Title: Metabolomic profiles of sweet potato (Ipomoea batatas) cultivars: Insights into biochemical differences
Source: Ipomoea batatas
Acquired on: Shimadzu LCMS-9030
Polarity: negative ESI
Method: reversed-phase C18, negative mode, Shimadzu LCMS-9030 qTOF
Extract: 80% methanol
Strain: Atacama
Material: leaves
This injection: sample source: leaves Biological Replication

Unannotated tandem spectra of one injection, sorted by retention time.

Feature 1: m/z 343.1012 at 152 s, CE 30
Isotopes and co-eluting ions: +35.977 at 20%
105.1098:100

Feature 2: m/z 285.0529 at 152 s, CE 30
109.0309:100

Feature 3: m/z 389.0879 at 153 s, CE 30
181.0468:100

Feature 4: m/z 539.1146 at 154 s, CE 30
323.4892:100

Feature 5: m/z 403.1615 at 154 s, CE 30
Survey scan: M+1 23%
161.0965:83 149.0988:100

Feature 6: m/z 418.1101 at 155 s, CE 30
153.0133:100 108.0211:88

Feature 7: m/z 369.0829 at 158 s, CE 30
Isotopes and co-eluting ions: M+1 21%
207.0506:100

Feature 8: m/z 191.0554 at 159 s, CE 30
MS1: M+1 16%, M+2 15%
111.0107:100

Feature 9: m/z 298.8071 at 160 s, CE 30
126.9044:100

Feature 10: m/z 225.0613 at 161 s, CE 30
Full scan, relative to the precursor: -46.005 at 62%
134.0953:100

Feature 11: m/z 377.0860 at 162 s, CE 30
221.0491:100

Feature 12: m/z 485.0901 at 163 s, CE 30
417.1075:100
